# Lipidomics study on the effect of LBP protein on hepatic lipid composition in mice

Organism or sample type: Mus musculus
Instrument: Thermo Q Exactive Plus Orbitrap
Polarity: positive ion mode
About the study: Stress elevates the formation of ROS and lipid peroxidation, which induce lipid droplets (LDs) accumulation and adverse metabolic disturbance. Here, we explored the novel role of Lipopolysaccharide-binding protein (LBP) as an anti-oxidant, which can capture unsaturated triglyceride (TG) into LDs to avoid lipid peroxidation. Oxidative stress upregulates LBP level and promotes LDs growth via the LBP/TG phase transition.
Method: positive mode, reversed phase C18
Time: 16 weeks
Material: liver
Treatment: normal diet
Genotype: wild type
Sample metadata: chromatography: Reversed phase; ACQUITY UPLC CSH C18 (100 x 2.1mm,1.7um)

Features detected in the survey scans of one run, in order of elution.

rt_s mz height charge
474 1033.4591 1.6e5 1
474 1001.4685 1.6e5 -
474 207.6398 1.4e5 -
474 919.4738 1.4e5 -
474 219.1379 1.3e5 -
474 1023.4495 1.2e5 -
474 960.6571 1.2e5 -
474 1101.4469 9.7e4 -
474 207.6459 9.4e4 -
474 961.4589 8.5e4 -
474 988.4749 8.0e4 -
474 760.4917 7.5e4 -
474 207.8909 6.8e4 -
474 492.4065 6.7e4 -
474 550.8769 6.7e4 -
474 311.1865 6.2e4 -
474 544.4598 6.1e4 -
474 225.2223 6.1e4 -
474 370.2966 6.0e4 -
474 221.1909 6.0e4 -
474 313.2022 6.0e4 -
474 432.3341 5.6e4 -
476 538.5212 2.1e5 -
476 447.3491 9.0e4 -
476 201.1129 9.0e4 -
476 297.1708 7.4e4 -
476 373.3114 7.3e4 -
476 239.2016 7.2e4 -
476 914.5236 6.4e4 -
476 476.3086 6.3e4 -
476 253.2536 6.2e4 -
476 399.3486 6.1e4 -
476 517.4319 6.0e4 -
476 232.1553 5.7e4 -
477 812.5243 3.2e5 1
477 344.2442 7.3e4 -
477 221.1547 7.2e4 -
477 265.1444 5.8e4 -
477 276.1451 5.6e4 -
479 784.4901 5.4e5 -
479 870.5269 4.0e5 1
479 818.5130 2.3e5 1
479 328.2482 1.1e5 -
479 351.2544 8.3e4 -
479 297.2071 8.1e4 -
479 502.3767 7.9e4 -
479 572.4910 7.8e4 -
479 577.5215 7.3e4 -
479 239.1498 6.4e4 -
479 638.5754 5.8e4 -
480 612.5595 1.6e5 1
480 774.5680 1.3e5 -
480 267.2330 1.1e5 -
480 312.2542 1.0e5 -
480 939.4695 9.8e4 -
480 540.4494 9.3e4 -
480 216.1603 5.7e4 -
481 930.6089 4.3e5 1
481 923.5013 3.1e5 1
481 997.5052 2.3e5 1
481 991.4876 2.3e5 -
481 826.5392 2.2e5 -
481 742.5411 1.5e5 -
481 526.4336 1.3e5 -
481 519.4109 1.3e5 -
481 243.1602 1.3e5 -
481 255.1966 1.0e5 -
481 247.1701 7.8e4 -
481 316.2130 6.1e4 -
481 520.3372 5.9e4 -
483 752.5236 7.6e5 1
483 686.2056 1.9e5 -
483 768.4968 1.2e5 -
483 258.0986 9.4e4 -
483 299.1863 7.0e4 -
483 227.2015 6.4e4 -
484 879.5006 1.0e6 1
484 806.5001 6.0e5 1
484 880.5902 4.1e5 1
484 828.4807 2.9e5 1
484 873.4853 2.8e5 1
484 947.4890 2.2e5 1
484 941.4721 1.8e5 -
484 1015.4758 1.0e5 -
484 323.2230 8.5e4 -
484 432.2822 7.7e4 -
484 290.2699 7.2e4 -
484 344.2293 6.1e4 -
485 822.4651 8.6e4 -
487 850.4609 1.2e5 -
487 844.4449 8.3e4 -
488 850.2548 9.5e5 1
488 814.5397 2.5e5 1
488 760.2238 6.3e4 -
490 810.5321 4.2e5 -
490 832.5147 1.5e5 -
490 401.3432 7.6e4 -
490 610.5441 6.7e4 -
490 283.1549 5.8e4 -
491 794.5132 7.8e5 1
491 856.5884 6.8e5 1
491 861.5525 6.5e5 1
491 881.7599 5.4e5 -
491 905.5172 4.7e5 1
491 874.7890 4.2e5 1
491 879.7447 3.9e5 -
491 877.8068 3.6e5 1
491 902.8196 3.1e5 -
491 914.5145 2.7e5 1
491 628.5546 2.6e5 -
491 904.8355 2.5e5 1
491 852.8044 2.4e5 1
491 897.7332 2.3e5 1
491 840.5104 2.3e5 1
491 899.4993 2.2e5 -
491 895.7167 2.0e5 -
491 836.4973 2.0e5 1
491 906.6087 1.8e5 1
491 900.8022 1.8e5 -
491 973.5045 1.6e5 -
491 857.7605 1.5e5 -
491 779.0418 1.5e5 -
491 848.7727 1.4e5 -
491 924.4710 1.3e5 -
491 863.5143 1.2e5 -
491 855.7442 1.1e5 -
491 905.7601 1.1e5 -
491 898.4886 1.1e5 -
491 872.7723 1.0e5 -
491 271.1915 1.0e5 -
491 876.5100 1.0e5 -
491 877.7290 9.1e4 -
491 394.3543 8.6e4 -
491 388.2557 8.0e4 -
491 397.3118 7.7e4 -
491 544.4232 7.5e4 -
491 285.1707 7.2e4 -
491 265.2537 6.4e4 -
491 825.7769 6.2e4 -
491 544.4597 6.0e4 -
491 355.3415 5.9e4 -
492 804.0487 1.7e5 -
492 908.4950 1.6e5 -
492 815.6071 1.4e5 -
492 397.7556 1.3e5 -
492 201.8964 1.0e5 -
492 271.1551 8.0e4 -
492 550.8771 7.7e4 -
492 300.2627 6.8e4 -
492 432.3338 6.7e4 -
492 272.2310 6.5e4 -
492 260.1505 5.8e4 -
494 896.5426 9.6e5 1
494 844.5287 7.8e5 1
494 689.5629 6.8e5 1
494 201.6398 3.3e5 -
494 890.5241 2.6e5 -
494 964.5315 2.3e5 -
494 301.5426 2.3e5 -
494 711.5437 2.1e5 -
494 201.6458 2.0e5 -
494 886.5114 1.9e5 -
494 422.7637 1.6e5 -
494 201.8908 1.6e5 -
494 865.6223 1.4e5 -
494 237.1860 1.4e5 -
494 415.2132 8.3e4 -
494 233.1911 8.1e4 -
494 253.1810 8.1e4 -
494 287.2420 7.4e4 -
494 235.1703 7.3e4 -
494 258.2074 7.2e4 -
494 436.3441 7.0e4 -
494 221.1183 6.5e4 -
494 286.2470 5.9e4 -
495 818.5728 9.2e5 1
495 870.5266 4.9e5 1
495 818.5128 2.8e5 -
495 840.5544 2.0e5 1
495 301.5474 1.4e5 -
495 721.5882 1.1e5 -
495 938.5125 1.1e5 -
495 341.2701 9.2e4 -
495 532.3869 8.3e4 -
495 381.3167 7.9e4 -
495 385.2962 7.5e4 -
495 404.3024 6.9e4 -
495 537.1685 6.9e4 -
496 832.5882 3.9e5 1
496 280.0978 9.2e4 -
496 246.1710 7.5e4 -
496 489.4001 7.5e4 -
496 294.2158 6.6e4 -
496 244.1917 6.2e4 -
496 446.3495 6.0e4 -
498 760.4895 7.1e5 1
498 782.4719 4.2e5 1
499 762.5097 3.7e5 1
501 469.3313 6.6e4 -
502 764.5482 9.5e5 1
